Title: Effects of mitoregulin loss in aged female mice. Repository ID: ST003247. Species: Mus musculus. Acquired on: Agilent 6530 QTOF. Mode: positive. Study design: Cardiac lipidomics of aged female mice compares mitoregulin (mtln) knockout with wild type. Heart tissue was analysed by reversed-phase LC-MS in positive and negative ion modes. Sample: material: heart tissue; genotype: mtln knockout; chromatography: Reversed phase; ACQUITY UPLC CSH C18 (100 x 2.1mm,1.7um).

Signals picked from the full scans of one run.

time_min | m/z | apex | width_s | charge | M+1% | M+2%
6.44 | 1663.135 | 2.2e3 | 5 | - | - | -
6.44 | 798.560 | 1.9e3 | 10 | - | - | -
6.45 | 719.569 | 2.2e4 | 6 | 1 | 44 | -
6.45 | 837.618 | 1.6e4 | 6 | 1 | 57 | 18
6.45 | 419.314 | 6.5e3 | 6 | 2 | 50 | -
6.45 | 1620.078 | 5.2e3 | 7 | 1 | 68 | 50
6.45 | 818.062 | 1.7e3 | 10 | - | - | -
6.46 | 368.388 | 1.9e4 | 5 | 1 | 26 | -
6.46 | 738.513 | 9.3e3 | 4 | 1 | 42 | -
6.46 | 1638.124 | 4.7e3 | 6 | 1 | 78 | -
6.46 | 845.536 | 3.8e3 | 8 | - | - | -
6.46 | 469.509 | 3.8e3 | 6 | 1 | 36 | -
6.46 | 813.556 | 3.2e3 | 13 | - | - | -
6.46 | 1624.113 | 2.4e3 | 6 | 1 | 93 | 63
6.47 | 802.538 | 2.0e4 | 10 | 1 | 50 | -
6.47 | 455.494 | 6.2e3 | 5 | 1 | 36 | -
6.47 | 1642.077 | 1.7e3 | 9 | 1 | 83 | -
6.47 | 734.572 | 1.6e3 | 6 | - | - | -
6.50 | 854.567 | 2.0e4 | 6 | 1 | 49 | -
6.50 | 870.537 | 3.1e3 | 6 | 1 | 59 | -
6.50 | 824.578 | 2.6e3 | 12 | 1 | 58 | -
6.50 | 385.346 | 2.6e3 | 5 | 1 | 34 | -
6.50 | 913.528 | 1.9e3 | 16 | - | - | -
6.51 | 840.555 | 1.5e4 | 6 | 1 | 55 | 22
6.51 | 866.588 | 2.3e3 | 9 | - | - | -
6.51 | 767.549 | 2.2e3 | 6 | - | - | -
6.52 | 747.517 | 9.4e3 | 8 | 1 | 49 | 15
6.52 | 575.504 | 6.5e3 | 6 | 1 | 39 | -
6.52 | 760.571 | 3.4e3 | 14 | 1 | 47 | -
6.52 | 826.581 | 3.1e3 | 6 | - | - | -
6.52 | 356.351 | 1.6e3 | 25 | - | - | -
6.53 | 698.391 | 2.0e4 | 8 | 1 | 50 | 21
6.53 | 718.538 | 3.5e3 | 10 | - | - | -
6.53 | 681.365 | 3.0e3 | 8 | 1 | 56 | -
6.53 | 754.456 | 1.8e3 | 7 | 1 | 69 | -
6.55 | 1588.118 | 4.7e3 | 13 | 1 | 88 | -
6.55 | 1571.093 | 2.8e3 | 7 | 1 | 67 | -
6.55 | 1600.116 | 2.2e3 | 6 | 1 | 108 | 75
6.55 | 1538.109 | 2.1e3 | 5 | 1 | 91 | 52
6.56 | 750.511 | 6.0e3 | 6 | 1 | 47 | -
6.56 | 794.064 | 2.9e3 | 6 | - | - | -
6.56 | 1551.082 | 1.8e3 | 4 | 1 | 73 | -
6.57 | 1564.130 | 1.2e4 | 5 | 1 | 92 | 48
6.57 | 895.662 | 8.3e3 | 6 | 1 | 61 | 20
6.57 | 821.544 | 7.1e3 | 6 | - | - | -
6.57 | 850.594 | 5.2e3 | 7 | 1 | 57 | -
6.57 | 448.336 | 4.3e3 | 6 | 2 | 61 | -
6.57 | 1596.123 | 2.4e3 | 5 | 1 | 90 | -
6.57 | 1195.329 | 1.9e3 | 6 | 2 | 118 | -
6.57 | 874.563 | 1.8e3 | 9 | - | - | -
6.58 | 836.558 | 8.9e3 | 9 | - | - | -
6.58 | 872.543 | 7.6e3 | 7 | 1 | 59 | -
6.58 | 805.055 | 7.6e3 | 6 | 1 | 27 | -
6.58 | 889.529 | 4.8e3 | 9 | 1 | 64 | -
6.58 | 862.513 | 2.5e3 | 6 | 1 | 64 | -
6.58 | 864.527 | 1.7e3 | 4 | - | - | -
6.59 | 844.578 | 7.6e3 | 4 | 1 | 53 | -
6.59 | 797.065 | 1.9e3 | 6 | 1 | 67 | -
6.59 | 902.535 | 1.8e3 | 9 | 1 | 49 | -
6.60 | 1463.030 | 5.1e3 | 4 | 1 | 96 | 50
6.62 | 754.560 | 7.7e3 | 6 | 1 | 52 | -
6.62 | 746.516 | 5.0e3 | 3 | - | - | -
6.62 | 954.447 | 4.3e3 | 9 | 1 | 48 | -
6.62 | 681.477 | 3.5e3 | 6 | - | - | -
6.62 | 982.662 | 1.8e3 | 6 | 1 | 69 | -
6.62 | 682.472 | 1.6e3 | 5 | - | - | -
6.63 | 740.558 | 1.1e4 | 8 | - | - | -
6.63 | 186.057 | 6.6e3 | 16 | 1 | 15 | -
6.63 | 817.055 | 1.9e3 | 12 | - | - | -
6.63 | 289.292 | 1.7e3 | 26 | - | - | -
6.64 | 100.112 | 1.7e3 | 25 | - | - | -
6.65 | 738.508 | 9.0e3 | 7 | 1 | 47 | -
6.65 | 779.554 | 5.8e3 | 4 | - | - | -
6.65 | 838.569 | 5.5e3 | 8 | 1 | 53 | -
6.65 | 636.496 | 2.3e3 | 6 | 1 | 48 | -
6.65 | 904.578 | 2.2e3 | 8 | - | - | -
6.65 | 800.559 | 1.8e3 | 6 | 1 | 53 | -
6.65 | 494.566 | 1.7e3 | 6 | - | - | -
6.66 | 787.067 | 5.8e3 | 6 | 2 | 122 | -
6.66 | 525.049 | 5.5e3 | 5 | 3 | 84 | -
6.66 | 798.537 | 3.8e3 | 4 | 1 | 54 | -
6.68 | 517.904 | 2.4e4 | 4 | 2 | 66 | -
6.68 | 882.600 | 1.5e4 | 6 | 1 | 53 | 18
6.68 | 766.559 | 1.3e4 | 6 | 1 | 45 | -
6.68 | 1034.798 | 1.0e4 | 4 | 1 | 61 | 23
6.68 | 709.585 | 3.2e3 | 3 | - | - | -
6.68 | 797.567 | 2.4e3 | 10 | - | - | -
6.68 | 345.605 | 1.9e3 | 3 | - | - | -
6.68 | 774.544 | 1.6e3 | 8 | - | - | -
6.69 | 822.600 | 2.1e4 | 4 | 1 | 53 | 17
6.69 | 426.325 | 6.0e3 | 6 | 2 | 51 | -
6.69 | 1531.116 | 5.1e3 | 3 | - | - | -
6.69 | 896.543 | 4.0e3 | 4 | 1 | 57 | -
6.69 | 777.057 | 2.9e3 | 2 | - | - | -
6.69 | 747.531 | 2.5e3 | 4 | - | - | -
6.70 | 851.635 | 1.8e4 | 6 | 1 | 51 | -
6.70 | 858.600 | 1.3e4 | 6 | 1 | 53 | 19
6.70 | 1588.129 | 9.2e3 | 4 | 1 | 105 | 55
6.70 | 742.558 | 7.4e3 | 6 | 1 | 44 | -
6.70 | 1583.105 | 6.2e3 | 3 | 1 | 61 | -
6.70 | 570.547 | 6.1e3 | 4 | 1 | 35 | -
6.70 | 1570.092 | 4.4e3 | 8 | 1 | 106 | -
6.70 | 1601.127 | 3.8e3 | 4 | - | - | -
6.70 | 1598.115 | 3.5e3 | 3 | - | - | -
6.70 | 716.558 | 3.3e3 | 4 | - | - | -
6.71 | 1634.113 | 1.6e4 | 12 | 1 | 111 | -
6.71 | 818.065 | 7.3e3 | 11 | - | - | -
6.71 | 926.574 | 6.4e3 | 5 | 1 | 59 | -
6.71 | 1623.127 | 6.3e3 | 11 | 2 | 150 | -
6.71 | 1548.111 | 5.6e3 | 8 | 1 | 85 | 92
6.71 | 907.689 | 4.7e3 | 13 | - | - | -
6.71 | 1220.343 | 4.7e3 | 10 | 2 | 141 | -
6.74 | 809.234 | 2.2e4 | 8 | - | - | -
6.75 | 810.030 | 1.6e4 | 6 | - | - | -
6.76 | 127.513 | 1.1e4 | 4 | - | - | -
6.76 | 127.619 | 1.0e4 | 5 | - | - | -
6.76 | 127.726 | 8.5e3 | 4 | - | - | -
6.76 | 127.407 | 8.5e3 | 4 | - | - | -
6.76 | 127.833 | 5.5e3 | 4 | - | - | -
6.76 | 127.301 | 4.3e3 | 4 | - | - | -
6.76 | 127.939 | 3.2e3 | 3 | - | - | -
6.77 | 928.590 | 1.0e4 | 7 | 1 | 56 | -
6.79 | 740.525 | 2.1e4 | 7 | 1 | 47 | -
6.79 | 1546.086 | 4.6e3 | 4 | 1 | 95 | -
6.82 | 1512.108 | 1.4e4 | 6 | 1 | 88 | -
6.82 | 1544.205 | 6.2e3 | 5 | 1 | 99 | -
6.82 | 802.568 | 4.9e3 | 11 | - | - | -
6.82 | 952.590 | 3.8e3 | 6 | 1 | 59 | -
6.82 | 1221.846 | 2.7e3 | 4 | - | - | -
6.83 | 1636.123 | 1.1e4 | 6 | 1 | 97 | -
6.83 | 582.474 | 9.8e3 | 6 | 1 | 35 | -
6.83 | 1636.632 | 7.6e3 | 4 | 2 | 147 | -
6.83 | 1634.615 | 4.0e3 | 4 | 1 | 80 | -
6.83 | 1626.132 | 2.8e3 | 9 | - | - | -
6.83 | 1619.129 | 2.6e3 | 5 | - | - | -
6.84 | 778.571 | 1.1e4 | 11 | 1 | 53 | -
6.84 | 1210.815 | 4.5e3 | 6 | 1 | 90 | -
6.84 | 936.621 | 4.0e3 | 5 | 1 | 67 | -
6.84 | 1212.841 | 3.0e3 | 6 | - | - | -
6.85 | 1604.109 | 6.9e3 | 6 | 1 | 94 | 60
6.85 | 737.642 | 6.2e3 | 7 | - | - | -
6.85 | 1231.335 | 4.5e3 | 5 | 2 | 144 | -
6.85 | 1535.148 | 4.4e3 | 6 | 1 | 91 | 52
6.85 | 1647.123 | 3.3e3 | 4 | 2 | 161 | -
6.85 | 1577.126 | 2.9e3 | 8 | - | - | -
6.85 | 1628.134 | 2.2e3 | 6 | - | - | -
6.87 | 844.529 | 1.3e4 | 6 | 1 | 55 | -
6.87 | 1660.127 | 8.8e3 | 6 | 1 | 125 | 80
6.87 | 1244.344 | 7.2e3 | 4 | 2 | 150 | -
6.87 | 1660.631 | 4.0e3 | 4 | 2 | 278 | -
6.87 | 1236.352 | 3.1e3 | 4 | 2 | 136 | -
6.87 | 1602.130 | 2.8e3 | 4 | 1 | 74 | -
6.87 | 1223.849 | 2.5e3 | 4 | 2 | 83 | -
6.87 | 1570.183 | 2.4e3 | 3 | - | - | -
6.88 | 1668.150 | 1.0e4 | 5 | - | - | -
6.88 | 812.580 | 7.9e3 | 9 | - | - | -
6.88 | 746.514 | 7.4e3 | 8 | 1 | 55 | -
6.88 | 841.563 | 6.4e3 | 4 | 2 | 77 | -
6.88 | 1257.349 | 4.1e3 | 4 | 2 | 168 | -
6.88 | 831.072 | 3.9e3 | 6 | - | - | -
6.88 | 760.624 | 3.7e3 | 4 | 1 | 46 | -
6.88 | 1686.132 | 2.9e3 | 4 | 1 | 118 | 75
6.88 | 843.577 | 2.6e3 | 4 | 2 | 82 | -
6.88 | 725.555 | 2.6e3 | 5 | - | - | -
6.88 | 1270.852 | 2.4e3 | 4 | 2 | 91 | -
6.88 | 847.563 | 2.3e3 | 5 | - | - | -
6.88 | 1249.354 | 2.2e3 | 3 | 2 | 145 | -
6.88 | 1561.150 | 2.2e3 | 4 | 1 | 107 | 62
6.88 | 728.524 | 2.1e3 | 4 | - | - | -
6.88 | 1673.628 | 1.9e3 | 3 | 1 | 82 | -
6.88 | 850.599 | 1.8e3 | 6 | - | - | -
6.89 | 1643.134 | 9.6e3 | 6 | 1 | 59 | 28
6.89 | 870.542 | 9.4e3 | 5 | 1 | 55 | 27
6.89 | 1669.127 | 6.8e3 | 10 | - | - | -
6.89 | 695.487 | 6.3e3 | 5 | 2 | 80 | -
6.89 | 846.549 | 4.3e3 | 6 | - | - | -
6.89 | 823.588 | 2.2e3 | 4 | - | - | -
6.89 | 391.284 | 2.2e3 | 6 | - | - | -
6.89 | 194.117 | 2.0e3 | 6 | - | - | -
6.89 | 1690.118 | 1.9e3 | 4 | 1 | 86 | 62
6.89 | 824.610 | 1.8e3 | 5 | - | - | -
6.89 | 933.703 | 1.7e3 | 4 | 1 | 65 | -
6.90 | 130.158 | 2.2e4 | 7 | 1 | 12 | -
6.90 | 751.582 | 1.7e4 | 6 | - | - | -
6.90 | 1538.115 | 1.6e4 | 5 | 1 | 95 | -
6.90 | 752.575 | 1.2e4 | 6 | 1 | 35 | -
6.90 | 118.086 | 8.5e3 | 7 | - | - | -
6.90 | 698.391 | 7.1e3 | 5 | 1 | 48 | 23
6.90 | 134.117 | 5.0e3 | 7 | - | - | -
6.90 | 525.047 | 3.8e3 | 4 | 3 | 93 | -
6.90 | 376.297 | 3.5e3 | 6 | 2 | 50 | -
6.90 | 776.550 | 3.0e3 | 6 | - | - | -
6.90 | 1672.094 | 3.0e3 | 4 | - | - | -
6.90 | 789.537 | 2.7e3 | 4 | - | - | -
6.90 | 896.542 | 2.3e3 | 4 | 1 | 65 | -
6.90 | 186.057 | 2.2e3 | 6 | - | - | -
6.90 | 222.112 | 2.2e3 | 5 | - | - | -
6.90 | 344.228 | 2.1e3 | 6 | - | - | -
6.90 | 432.242 | 1.8e3 | 5 | - | - | -
6.91 | 792.572 | 2.5e4 | 7 | 1 | 52 | 72
